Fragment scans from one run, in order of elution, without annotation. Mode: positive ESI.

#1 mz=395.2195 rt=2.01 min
{"peaks": [[86.0939, 12], [110.0715, 63], [111.0735, 12], [155.0936, 37], [197.1273, 14], [217.1186, 52], [218.1198, 10], [249.0967, 33], [266.1259, 100], [267.1308, 14], [322.1786, 11], [334.1943, 10], [345.1616, 11], [363.1755, 18]]}

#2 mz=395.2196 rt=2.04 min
{"peaks": [[70.0646, 16], [110.0698, 94], [155.0947, 53], [176.0892, 12], [197.1282, 89], [198.1293, 21], [217.1188, 52], [220.1196, 11], [244.1688, 11], [248.1101, 27], [249.0998, 36], [266.1242, 100], [296.1434, 11], [328.1385, 18]]}

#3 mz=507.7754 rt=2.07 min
{"peaks": [[110.0701, 27], [155.0904, 18], [181.0954, 16], [217.1177, 100], [235.1192, 22], [237.1173, 17], [266.1252, 34], [314.1690, 72], [328.1842, 23], [345.1652, 21], [346.1542, 30], [363.1769, 52], [473.2263, 25], [474.2106, 36]]}

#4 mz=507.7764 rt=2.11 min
{"peaks": [[110.0720, 42], [208.1069, 22], [209.0865, 21], [217.1186, 100], [235.1157, 18], [237.1200, 19], [266.1238, 41], [314.1733, 48], [315.1727, 15], [328.1803, 27], [345.1653, 30], [346.1522, 31], [363.1740, 40], [474.2083, 20]]}

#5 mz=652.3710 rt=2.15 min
{"peaks": [[181.1001, 5], [195.1115, 6], [208.1065, 13], [209.0904, 14], [217.1173, 34], [226.1144, 14], [276.1721, 10], [314.1699, 100], [315.1795, 16], [321.1951, 10], [322.1794, 11], [323.1763, 7], [339.2049, 15], [634.3486, 11]]}

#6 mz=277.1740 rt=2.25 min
{"peaks": [[70.0658, 67], [84.0438, 42], [86.0972, 33], [98.0588, 35], [130.0487, 59], [137.0740, 18], [147.0760, 31], [169.1330, 76], [183.1476, 100], [197.1275, 19], [211.1423, 79], [227.1028, 48], [244.1310, 45], [264.2092, 22]]}

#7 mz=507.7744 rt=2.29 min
{"peaks": [[191.0768, 25], [208.1012, 24], [217.1197, 97], [235.1216, 27], [237.1127, 30], [266.1211, 72], [295.1418, 30], [314.1647, 100], [345.1649, 45], [363.1779, 35], [473.2305, 40], [474.2115, 45], [475.2083, 25], [491.2314, 43]]}

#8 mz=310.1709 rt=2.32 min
{"peaks": [[70.0647, 43], [84.0792, 36], [112.0984, 10], [120.0780, 50], [126.0659, 10], [129.1014, 26], [130.0851, 17], [147.1115, 63], [155.1162, 16], [201.1213, 11], [217.1347, 66], [244.1645, 100], [245.1605, 14], [300.1744, 16]]}

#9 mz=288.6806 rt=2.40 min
{"peaks": [[84.0736, 8], [86.0960, 7], [95.0553, 8], [110.0725, 100], [116.0700, 11], [135.0886, 8], [138.0681, 9], [178.1300, 63], [206.1251, 9], [223.1547, 68], [224.1576, 20], [234.1198, 11], [251.1507, 22], [252.1539, 15]]}

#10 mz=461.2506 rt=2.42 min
{"peaks": [[101.0722, 8], [113.0721, 8], [157.0959, 22], [158.0981, 6], [161.0720, 5], [169.1298, 11], [183.1447, 4], [205.1011, 15], [229.1532, 100], [230.1549, 7], [263.1380, 34], [264.1413, 7], [360.1920, 17], [361.1944, 6]]}

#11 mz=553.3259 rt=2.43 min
{"peaks": [[183.1464, 12], [184.1072, 12], [211.1439, 29], [212.1043, 49], [213.0902, 22], [229.1561, 100], [230.1162, 83], [231.1191, 9], [239.1407, 9], [309.1457, 12], [325.1856, 26], [326.1746, 17], [343.2034, 8], [440.2495, 18]]}

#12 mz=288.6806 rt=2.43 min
{"peaks": [[110.0713, 100], [116.0699, 29], [150.0858, 10], [158.0672, 8], [178.1335, 30], [179.1368, 9], [182.0921, 8], [189.0994, 8], [216.0558, 8], [223.1555, 51], [224.1597, 8], [248.1401, 10], [251.1445, 17], [286.1892, 9]]}

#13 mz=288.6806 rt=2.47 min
{"peaks": [[70.0632, 22], [86.0966, 8], [110.0710, 100], [111.0721, 10], [116.0703, 21], [164.0841, 8], [178.1329, 83], [179.1368, 8], [206.1255, 12], [223.1553, 85], [224.1543, 6], [225.1557, 8], [251.1483, 30], [252.1007, 8]]}

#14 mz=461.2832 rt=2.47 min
{"peaks": [[70.0639, 10], [98.0651, 5], [169.1351, 16], [170.1332, 4], [195.1093, 6], [197.1273, 20], [218.1313, 5], [229.1632, 6], [263.1395, 100], [264.1391, 9], [294.1444, 5], [360.1899, 55], [361.1958, 13], [438.2021, 4]]}

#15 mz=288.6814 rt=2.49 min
{"peaks": [[70.0650, 8], [86.0961, 5], [95.0604, 7], [110.0711, 100], [111.0714, 4], [116.0706, 17], [178.1315, 63], [179.1344, 8], [183.1431, 3], [206.1280, 9], [223.1551, 40], [224.1577, 6], [251.1493, 18], [252.1498, 6]]}

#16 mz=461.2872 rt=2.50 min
{"peaks": [[70.0666, 14], [98.0583, 4], [169.1332, 25], [195.1104, 3], [197.1265, 15], [198.1357, 6], [233.1066, 3], [251.1389, 4], [263.1391, 100], [264.1397, 13], [348.1940, 6], [360.1908, 59], [361.1933, 22]]}

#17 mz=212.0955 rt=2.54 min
{"peaks": [[73.0257, 7], [98.0588, 5], [154.0462, 5], [156.0781, 5], [168.0684, 33], [169.0728, 8], [171.0740, 6], [179.0591, 44], [181.0701, 6], [183.0912, 30], [196.0601, 15], [197.0707, 100], [197.1757, 6], [198.0742, 22]]}

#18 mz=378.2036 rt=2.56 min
{"peaks": [[70.0669, 57], [86.0918, 19], [157.0589, 41], [167.0780, 64], [175.0697, 24], [184.1060, 30], [195.0741, 25], [201.1231, 21], [203.0681, 25], [212.1016, 78], [229.1538, 100], [264.1256, 17], [309.1475, 44], [316.1555, 19]]}

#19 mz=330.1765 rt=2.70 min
{"peaks": [[70.0617, 25], [72.0811, 37], [84.0444, 42], [120.0796, 43], [141.1003, 29], [152.0912, 14], [169.0962, 100], [190.0297, 17], [217.1323, 62], [227.0991, 22], [245.1328, 40], [270.1578, 56], [298.1526, 71], [299.1638, 18]]}

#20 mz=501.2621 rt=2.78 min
{"peaks": [[116.0669, 14], [136.0755, 24], [156.0858, 14], [178.1399, 14], [183.1492, 21], [203.0835, 14], [230.1098, 100], [245.1304, 20], [261.1170, 14], [275.1646, 15], [379.1223, 16], [406.7122, 15], [415.1838, 19], [424.1329, 16]]}

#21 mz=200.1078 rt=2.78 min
{"peaks": [[104.0358, 7], [145.0519, 9], [159.0675, 45], [160.0687, 7], [162.0505, 6], [168.0758, 32], [169.0788, 8], [170.0604, 11], [172.0750, 28], [173.0829, 13], [184.0724, 100], [185.0837, 21], [198.0767, 10], [200.1075, 59]]}

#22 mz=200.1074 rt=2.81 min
{"peaks": [[115.0529, 6], [129.0676, 6], [145.0520, 12], [146.0517, 7], [159.0660, 34], [160.0687, 9], [167.0626, 8], [168.0795, 11], [172.0757, 7], [173.0829, 8], [177.0442, 6], [184.0735, 66], [185.0820, 26], [200.1076, 100]]}

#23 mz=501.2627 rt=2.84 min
{"peaks": [[70.0654, 17], [120.0791, 17], [136.0740, 33], [155.0804, 26], [183.1476, 23], [213.0866, 33], [217.1303, 21], [230.1115, 100], [233.1239, 33], [240.1700, 18], [245.1280, 23], [252.1366, 26], [261.1203, 32], [337.2186, 42]]}

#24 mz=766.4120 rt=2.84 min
{"peaks": [[127.0855, 11], [155.0813, 23], [183.1498, 13], [217.1364, 6], [229.1536, 100], [274.1534, 9], [302.1492, 9], [337.2193, 12], [365.2179, 11], [376.2254, 14], [399.1978, 10], [530.2957, 17], [531.3026, 7], [594.3239, 10]]}

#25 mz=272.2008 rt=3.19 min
{"peaks": [[159.0682, 40], [160.0686, 9], [163.1069, 7], [172.0707, 10], [173.0764, 24], [175.0566, 8], [179.0512, 7], [184.0721, 30], [185.0827, 14], [186.0872, 9], [207.0538, 7], [224.1020, 9], [270.1860, 45], [272.2008, 100]]}

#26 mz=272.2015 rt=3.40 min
{"peaks": [[146.0516, 4], [155.0761, 4], [158.0529, 4], [159.0676, 48], [161.9927, 5], [172.0778, 16], [173.0761, 5], [184.0731, 29], [185.0809, 26], [186.0873, 23], [198.0891, 6], [256.1658, 4], [270.1837, 29], [272.2000, 100]]}

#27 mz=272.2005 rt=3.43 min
{"peaks": [[129.0676, 4], [158.0591, 12], [159.0669, 20], [160.0719, 9], [168.0858, 9], [172.0757, 24], [175.0652, 12], [184.0753, 26], [185.0791, 16], [186.0872, 5], [187.1194, 4], [188.0664, 4], [270.1835, 47], [272.2002, 100]]}

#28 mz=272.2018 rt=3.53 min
{"peaks": [[159.0667, 42], [160.0676, 11], [168.0772, 16], [172.0753, 35], [173.0821, 7], [174.0796, 6], [175.0629, 6], [184.0738, 33], [185.0819, 30], [186.0844, 5], [188.0772, 8], [198.0928, 8], [270.1885, 58], [272.2000, 100]]}

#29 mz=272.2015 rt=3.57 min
{"peaks": [[147.0670, 2], [159.0657, 36], [160.0685, 6], [168.0857, 3], [172.0728, 14], [173.0787, 4], [174.0798, 3], [175.0630, 3], [184.0723, 21], [185.0797, 18], [186.0932, 7], [199.0885, 3], [270.1831, 45], [272.1990, 100]]}

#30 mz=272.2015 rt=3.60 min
{"peaks": [[130.0617, 3], [159.0678, 49], [160.0714, 11], [168.0794, 10], [170.0585, 3], [172.0738, 15], [184.0750, 42], [185.0831, 13], [186.0932, 5], [201.1266, 3], [207.0635, 3], [208.2300, 3], [270.1853, 46], [272.1998, 100]]}

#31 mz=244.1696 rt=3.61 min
{"peaks": [[145.0489, 6], [159.0679, 28], [160.0709, 11], [169.0791, 8], [172.0724, 16], [173.0790, 9], [175.0654, 8], [177.0360, 4], [184.0759, 21], [185.0836, 9], [186.0789, 5], [242.1505, 15], [242.2516, 4], [244.1686, 100]]}

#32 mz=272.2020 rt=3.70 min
{"peaks": [[156.0775, 3], [159.0666, 26], [160.0699, 11], [172.0726, 21], [173.0803, 6], [179.0564, 6], [184.0754, 50], [185.0808, 20], [186.0879, 9], [198.0910, 3], [206.0483, 3], [207.0523, 5], [270.1847, 47], [272.1992, 100]]}

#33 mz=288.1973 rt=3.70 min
{"peaks": [[130.0685, 6], [159.0652, 38], [160.0676, 5], [162.0568, 16], [172.0697, 15], [175.0688, 13], [176.0613, 7], [184.0757, 13], [186.0809, 30], [188.0659, 5], [198.0888, 6], [270.1862, 31], [286.1805, 33], [288.1941, 100]]}

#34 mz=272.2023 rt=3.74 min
{"peaks": [[118.0599, 2], [159.0670, 27], [160.0713, 3], [168.0812, 4], [170.1246, 2], [172.0756, 28], [173.0799, 9], [175.0650, 3], [184.0756, 26], [185.0801, 13], [186.0867, 9], [198.0868, 4], [270.1844, 42], [272.1999, 100]]}

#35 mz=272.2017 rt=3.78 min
{"peaks": [[146.0583, 2], [159.0680, 34], [160.0740, 5], [168.0804, 6], [172.0741, 17], [173.0785, 8], [179.0600, 2], [184.0751, 37], [185.0820, 19], [186.0907, 3], [198.0916, 4], [200.1062, 2], [270.1855, 26], [272.2006, 100]]}

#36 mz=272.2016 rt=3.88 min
{"peaks": [[159.0681, 26], [160.0695, 2], [168.0826, 2], [172.0762, 21], [173.0809, 4], [175.0625, 3], [183.0652, 2], [184.0735, 21], [185.0810, 21], [186.0882, 5], [198.0888, 3], [199.0993, 3], [270.1858, 36], [272.2019, 100]]}

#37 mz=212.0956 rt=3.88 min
{"peaks": [[123.0991, 4], [179.0605, 23], [180.0610, 6], [182.0748, 3], [183.1515, 3], [196.0692, 3], [197.0011, 4], [197.0694, 100], [198.0733, 23], [199.0886, 3]]}

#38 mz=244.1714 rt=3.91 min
{"peaks": [[159.0674, 38], [160.0711, 8], [172.0757, 14], [173.0818, 3], [175.0609, 1], [184.0750, 6], [185.0800, 4], [186.0875, 1], [242.1548, 6], [244.1706, 100]]}

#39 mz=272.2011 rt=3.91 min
{"peaks": [[146.0594, 2], [158.0617, 2], [159.0681, 32], [160.0718, 6], [168.0748, 2], [172.0753, 15], [173.0809, 3], [175.0625, 2], [184.0761, 20], [185.0826, 16], [186.0886, 5], [198.0892, 3], [270.1858, 29], [272.1996, 100]]}

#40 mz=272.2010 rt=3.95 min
{"peaks": [[144.0441, 3], [158.0553, 3], [159.0668, 25], [160.0734, 7], [161.0763, 3], [172.0763, 19], [173.0826, 5], [175.0642, 5], [184.0736, 25], [185.0823, 15], [186.0905, 6], [198.0866, 4], [270.1848, 40], [272.2000, 100]]}

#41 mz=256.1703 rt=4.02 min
{"peaks": [[144.0481, 9], [146.0561, 19], [147.0625, 12], [159.0666, 46], [160.0664, 8], [172.0767, 15], [173.0791, 11], [175.0614, 45], [184.0729, 32], [185.0816, 20], [186.0580, 100], [188.0713, 16], [198.0914, 8], [201.0776, 8]]}

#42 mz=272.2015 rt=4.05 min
{"peaks": [[130.0633, 2], [159.0669, 41], [160.0711, 7], [162.0506, 3], [168.0816, 4], [172.0748, 29], [173.0798, 5], [184.0745, 29], [185.0811, 15], [186.0843, 5], [188.0720, 2], [198.0918, 5], [270.1837, 39], [272.2003, 100]]}

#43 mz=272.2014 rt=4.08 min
{"peaks": [[159.0673, 44], [160.0725, 5], [168.0824, 4], [169.0823, 2], [172.0762, 19], [173.0795, 8], [175.0624, 2], [183.0649, 2], [184.0744, 28], [185.0809, 16], [186.0891, 9], [198.0883, 5], [270.1845, 43], [272.1997, 100]]}

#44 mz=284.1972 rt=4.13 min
{"peaks": [[156.0778, 20], [158.0586, 39], [159.0647, 37], [160.0731, 30], [162.0520, 22], [171.0645, 19], [172.0741, 35], [175.0619, 40], [184.0745, 49], [185.0756, 27], [186.0554, 92], [198.0912, 100], [212.1025, 31], [284.1977, 24]]}

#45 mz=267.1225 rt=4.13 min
{"peaks": [[103.0499, 5], [131.0446, 9], [159.0689, 24], [168.0773, 9], [172.0745, 26], [176.0701, 6], [182.0918, 5], [183.0685, 7], [184.0747, 100], [185.0832, 24], [186.0872, 6], [198.0913, 9], [224.0544, 6], [257.0847, 5]]}

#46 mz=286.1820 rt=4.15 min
{"peaks": [[158.0574, 22], [159.0665, 74], [160.0714, 17], [162.0536, 13], [172.0733, 28], [175.0621, 43], [183.0672, 15], [184.0762, 50], [186.0604, 22], [188.0705, 23], [198.0891, 56], [199.0932, 16], [284.1995, 19], [286.1794, 100]]}

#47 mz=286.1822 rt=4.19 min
{"peaks": [[130.0653, 7], [158.0645, 12], [159.0680, 42], [162.0533, 14], [172.0748, 13], [174.0556, 11], [175.0611, 22], [184.0738, 47], [185.0810, 16], [186.0576, 24], [188.0695, 13], [198.0907, 39], [199.0926, 11], [286.1790, 100]]}

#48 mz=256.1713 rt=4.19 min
{"peaks": [[146.0560, 10], [147.0675, 12], [159.0669, 41], [168.0744, 12], [172.0741, 27], [174.0528, 10], [175.0601, 82], [184.0724, 68], [185.0781, 20], [186.0550, 100], [188.0711, 24], [198.0914, 9], [202.0828, 12], [256.1679, 65]]}

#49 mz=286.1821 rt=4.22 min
{"peaks": [[146.0587, 13], [158.0605, 16], [159.0661, 27], [162.0585, 8], [172.0744, 15], [175.0594, 27], [183.0694, 9], [184.0740, 34], [185.0832, 8], [186.0575, 21], [188.0724, 10], [198.0888, 36], [212.1070, 7], [286.1814, 100]]}

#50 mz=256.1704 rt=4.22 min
{"peaks": [[146.0601, 13], [147.0661, 20], [158.0624, 8], [159.0666, 100], [160.0759, 14], [168.0773, 12], [172.0761, 82], [173.0857, 12], [175.0607, 55], [184.0755, 49], [185.0852, 9], [186.0560, 59], [188.0631, 16], [256.1682, 41]]}

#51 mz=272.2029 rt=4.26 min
{"peaks": [[158.0611, 1], [159.0676, 32], [160.0709, 4], [162.0576, 1], [168.0786, 3], [172.0747, 20], [173.0808, 4], [175.0601, 3], [184.0752, 25], [185.0813, 17], [186.0892, 7], [198.0921, 3], [270.1852, 41], [272.2014, 100]]}

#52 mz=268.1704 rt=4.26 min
{"peaks": [[159.0671, 23], [168.0814, 7], [172.0746, 23], [173.0777, 3], [184.0754, 100], [185.0826, 39], [186.0900, 11], [198.0915, 6]]}

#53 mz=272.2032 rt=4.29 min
{"peaks": [[159.0675, 26], [160.0716, 4], [168.0806, 2], [172.0749, 16], [173.0791, 3], [175.0620, 2], [184.0747, 27], [185.0823, 13], [186.0885, 6], [198.0894, 2], [270.1857, 37], [272.2016, 100]]}

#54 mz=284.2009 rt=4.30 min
{"peaks": [[159.0658, 62], [160.0767, 17], [162.0540, 27], [172.0736, 44], [173.0813, 19], [174.0570, 28], [175.0619, 19], [183.0697, 23], [184.0749, 96], [185.0828, 20], [186.0582, 57], [188.0692, 22], [198.0904, 100], [284.2022, 35]]}

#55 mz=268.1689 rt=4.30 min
{"peaks": [[158.0590, 4], [159.0670, 19], [160.0719, 4], [168.0797, 11], [172.0754, 17], [173.0819, 5], [184.0751, 100], [185.0820, 42], [186.0878, 13], [198.0900, 5]]}

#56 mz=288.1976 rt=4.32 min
{"peaks": [[158.0580, 8], [159.0662, 29], [160.0703, 5], [162.0540, 8], [172.0747, 9], [175.0626, 15], [183.0679, 5], [184.0742, 16], [185.0808, 6], [188.0685, 9], [198.0895, 12], [199.0958, 5], [286.1797, 33], [288.1952, 100]]}

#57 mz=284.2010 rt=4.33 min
{"peaks": [[158.0596, 23], [159.0658, 58], [172.0751, 54], [174.0557, 18], [175.0610, 28], [176.0697, 19], [183.0669, 28], [184.0757, 91], [185.0809, 28], [186.0610, 25], [188.0677, 23], [198.0904, 100], [240.1355, 22], [284.1973, 51]]}

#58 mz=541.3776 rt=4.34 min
{"peaks": [[159.0622, 3], [170.9737, 3], [185.0854, 4], [270.1831, 100], [271.1871, 23], [272.1986, 92], [273.2041, 12], [286.1781, 8], [442.4683, 4]]}

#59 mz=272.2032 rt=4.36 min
{"peaks": [[158.0603, 1], [159.0680, 35], [160.0715, 5], [168.0804, 3], [172.0755, 19], [173.0798, 3], [175.0636, 1], [184.0753, 28], [185.0826, 13], [186.0886, 5], [198.0912, 3], [270.1859, 37], [272.2018, 100]]}

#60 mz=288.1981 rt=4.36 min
{"peaks": [[158.0589, 11], [159.0670, 40], [160.0710, 10], [162.0538, 10], [172.0745, 18], [175.0621, 11], [183.0678, 15], [184.0748, 39], [185.0803, 13], [186.0837, 14], [198.0903, 41], [199.0953, 10], [286.1803, 59], [288.1957, 100]]}

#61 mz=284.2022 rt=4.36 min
{"peaks": [[158.0588, 12], [159.0671, 27], [160.0743, 10], [162.0555, 12], [172.0755, 17], [183.0677, 27], [184.0745, 70], [185.0822, 18], [186.0573, 20], [198.0908, 100], [212.1053, 12], [226.1243, 12], [240.1369, 14], [284.1996, 10]]}

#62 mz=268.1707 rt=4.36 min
{"peaks": [[159.0674, 21], [168.0801, 9], [172.0746, 18], [173.0811, 3], [184.0759, 100], [185.0829, 38], [186.0884, 11], [198.0897, 9]]}

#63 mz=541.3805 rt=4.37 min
{"peaks": [[270.1835, 90], [271.1876, 27], [272.1993, 100], [273.2006, 25], [286.1715, 5], [363.6578, 3]]}

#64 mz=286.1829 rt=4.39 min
{"peaks": [[146.0591, 10], [158.0602, 26], [159.0671, 78], [162.0543, 19], [172.0752, 37], [175.0610, 19], [176.0663, 10], [183.0692, 18], [184.0746, 66], [185.0813, 21], [186.0821, 30], [198.0921, 49], [212.1049, 13], [286.1802, 100]]}

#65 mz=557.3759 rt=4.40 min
{"peaks": [[145.0595, 4], [159.0687, 5], [184.0841, 4], [269.1732, 4], [270.1847, 100], [271.1909, 23], [272.1973, 56], [273.1960, 8], [284.2036, 7], [286.1786, 35], [287.1852, 9], [288.1949, 28], [289.1942, 7], [317.0934, 4]]}

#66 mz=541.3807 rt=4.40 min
{"peaks": [[270.1831, 100], [271.1860, 25], [272.1997, 53], [273.2044, 22]]}

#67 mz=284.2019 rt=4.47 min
{"peaks": [[146.0586, 13], [159.0675, 52], [160.0704, 15], [172.0732, 38], [173.0825, 6], [175.0598, 36], [184.0756, 20], [185.0799, 6], [186.0552, 58], [188.0702, 9], [198.0906, 11], [201.0758, 6], [212.1032, 8], [284.1977, 100]]}

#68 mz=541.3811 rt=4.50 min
{"peaks": [[270.1856, 89], [271.1875, 10], [272.2010, 100], [273.2033, 14]]}

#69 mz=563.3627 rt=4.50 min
{"peaks": [[162.0503, 7], [172.0754, 7], [270.1712, 10], [272.2003, 92], [273.2046, 84], [274.2070, 9], [275.2037, 9], [288.1945, 100], [289.1944, 28], [290.0791, 7], [290.2027, 14], [292.1619, 14], [294.1761, 27], [295.1820, 18]]}

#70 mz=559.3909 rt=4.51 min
{"peaks": [[159.0632, 3], [270.1838, 48], [271.1918, 10], [272.2000, 100], [273.2032, 16], [288.1952, 90], [289.1976, 20]]}

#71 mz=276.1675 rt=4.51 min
{"peaks": [[146.0603, 7], [147.0683, 6], [159.0680, 21], [160.0708, 25], [161.0736, 10], [172.0724, 5], [173.0774, 14], [174.0807, 12], [175.0618, 38], [176.0668, 6], [188.0711, 9], [189.0746, 4], [273.2042, 99], [274.1935, 100]]}

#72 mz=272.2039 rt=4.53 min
{"peaks": [[159.0683, 29], [160.0716, 4], [168.0801, 1], [172.0759, 16], [173.0795, 3], [175.0620, 2], [184.0748, 9], [185.0807, 5], [186.0886, 3], [270.1855, 12], [272.2017, 100]]}

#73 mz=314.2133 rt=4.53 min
{"peaks": [[158.0620, 11], [159.0683, 35], [160.0760, 11], [162.0529, 13], [172.0758, 37], [173.0786, 10], [175.0642, 21], [184.0739, 22], [186.0842, 18], [188.0666, 10], [196.0780, 7], [198.0928, 10], [296.2089, 8], [314.2106, 100]]}

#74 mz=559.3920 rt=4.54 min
{"peaks": [[270.1850, 17], [271.1865, 7], [272.1980, 100], [273.2068, 24], [274.1777, 3], [288.1961, 97], [289.1965, 7]]}

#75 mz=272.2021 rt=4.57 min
{"peaks": [[147.0636, 4], [159.0670, 28], [160.0706, 6], [168.0848, 2], [172.0754, 16], [173.0810, 2], [175.0613, 14], [184.0744, 25], [185.0827, 11], [186.0797, 7], [188.0703, 3], [198.0890, 2], [270.1858, 31], [272.1988, 100]]}

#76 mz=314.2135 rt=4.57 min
{"peaks": [[146.0597, 8], [158.0608, 10], [159.0669, 45], [160.0733, 10], [172.0748, 20], [173.0769, 8], [175.0623, 10], [176.0662, 9], [184.0742, 17], [186.0903, 10], [188.0721, 14], [198.0887, 9], [296.1996, 10], [314.2101, 100]]}

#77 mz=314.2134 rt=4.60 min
{"peaks": [[146.0591, 13], [158.0574, 22], [159.0678, 57], [160.0738, 13], [162.0536, 17], [172.0746, 57], [173.0788, 13], [175.0605, 20], [176.0671, 10], [184.0759, 28], [188.0693, 14], [198.0959, 10], [296.1986, 8], [314.2112, 100]]}

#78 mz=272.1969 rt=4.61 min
{"peaks": [[147.0676, 5], [159.0682, 38], [160.0747, 5], [168.0858, 3], [172.0725, 26], [174.0577, 3], [175.0611, 26], [184.0743, 35], [185.0832, 11], [186.0564, 15], [188.0712, 3], [201.0730, 5], [270.1856, 27], [272.1976, 100]]}

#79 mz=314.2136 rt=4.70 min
{"peaks": [[146.0589, 12], [158.0613, 20], [159.0671, 55], [160.0728, 14], [162.0554, 11], [172.0744, 41], [174.0571, 8], [175.0616, 15], [176.0670, 9], [184.0753, 42], [185.0813, 15], [196.0752, 11], [198.0916, 16], [314.2123, 100]]}

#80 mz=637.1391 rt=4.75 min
{"peaks": [[175.0649, 10], [188.0706, 10], [259.1537, 19], [260.1650, 57], [276.9287, 28], [277.9370, 9], [289.0106, 26], [294.9388, 27], [295.9493, 13], [297.0254, 10], [333.9904, 28], [536.0853, 100], [537.0889, 14], [538.0880, 10]]}

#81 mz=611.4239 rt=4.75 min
{"peaks": [[147.0549, 5], [158.9981, 6], [172.0723, 6], [175.1159, 6], [188.0753, 6], [296.1979, 27], [298.2149, 100], [299.2197, 20], [300.2213, 5], [310.1968, 5], [314.2103, 51], [315.2163, 15], [320.2230, 7], [326.1613, 5]]}

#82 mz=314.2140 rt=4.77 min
{"peaks": [[146.0592, 12], [158.0615, 13], [159.0670, 27], [160.0731, 12], [162.0567, 9], [172.0753, 13], [175.0612, 28], [184.0747, 17], [186.0881, 10], [188.0690, 20], [198.0920, 26], [199.0957, 10], [312.2305, 9], [314.2116, 100]]}

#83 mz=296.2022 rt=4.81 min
{"peaks": [[159.0669, 100], [160.0715, 22], [168.0774, 11], [172.0751, 79], [173.0839, 17], [183.0646, 12], [184.0736, 75], [185.0831, 28], [197.0774, 14], [198.0914, 22], [199.0993, 9], [210.0910, 51], [212.1013, 10], [296.1992, 95]]}

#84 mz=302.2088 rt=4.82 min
{"peaks": [[146.0567, 14], [148.0690, 6], [159.0676, 26], [172.0737, 32], [173.0859, 10], [174.0520, 5], [175.0625, 33], [176.0673, 10], [186.0612, 9], [188.0708, 9], [202.0820, 9], [286.1915, 6], [299.2176, 6], [300.2271, 100]]}

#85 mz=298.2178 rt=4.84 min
{"peaks": [[147.0653, 4], [159.0656, 37], [160.0727, 4], [168.0813, 6], [172.0747, 24], [173.0793, 7], [175.0602, 10], [184.0729, 26], [185.0822, 23], [186.0861, 6], [198.0880, 6], [210.0897, 8], [296.1996, 11], [298.2169, 100]]}

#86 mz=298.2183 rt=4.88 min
{"peaks": [[159.0680, 33], [160.0744, 2], [168.0779, 4], [172.0753, 18], [175.0622, 2], [183.0706, 3], [184.0754, 24], [185.0811, 16], [186.0876, 4], [198.0941, 6], [210.0892, 2], [211.0962, 4], [296.2041, 7], [298.2166, 100]]}

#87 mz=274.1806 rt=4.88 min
{"peaks": [[143.0861, 8], [146.0596, 8], [159.0626, 7], [165.0587, 17], [172.0796, 8], [175.0599, 28], [176.0705, 9], [184.0759, 8], [186.0490, 13], [188.0694, 13], [189.0733, 9], [212.0182, 7], [272.1873, 22], [274.1797, 100]]}

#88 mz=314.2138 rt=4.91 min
{"peaks": [[146.0605, 8], [158.0574, 5], [159.0673, 24], [172.0760, 15], [174.0532, 10], [175.0618, 17], [184.0744, 9], [185.0822, 5], [188.0699, 16], [189.0743, 6], [198.0891, 13], [202.0861, 5], [312.2275, 13], [314.2110, 100]]}

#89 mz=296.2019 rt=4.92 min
{"peaks": [[159.0673, 29], [160.0741, 7], [168.0780, 11], [172.0737, 21], [173.0829, 6], [184.0757, 100], [185.0840, 71], [186.0886, 20], [196.0684, 6], [198.0890, 12], [210.0910, 13], [211.0968, 7], [212.1043, 6], [296.2007, 31]]}

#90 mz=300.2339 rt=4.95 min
{"peaks": [[159.0676, 19], [160.0717, 3], [168.0787, 2], [172.0752, 18], [173.0802, 3], [184.0739, 20], [185.0812, 12], [186.0874, 4], [198.0918, 2], [298.2169, 63], [300.2325, 100]]}

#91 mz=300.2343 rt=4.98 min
{"peaks": [[159.0679, 21], [160.0726, 3], [168.0807, 2], [172.0751, 18], [173.0832, 3], [184.0753, 16], [185.0831, 10], [186.0869, 6], [298.2171, 48], [300.2331, 100]]}

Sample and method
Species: Pseudomonas aeruginosa
Mass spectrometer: microTOF LC
Sample: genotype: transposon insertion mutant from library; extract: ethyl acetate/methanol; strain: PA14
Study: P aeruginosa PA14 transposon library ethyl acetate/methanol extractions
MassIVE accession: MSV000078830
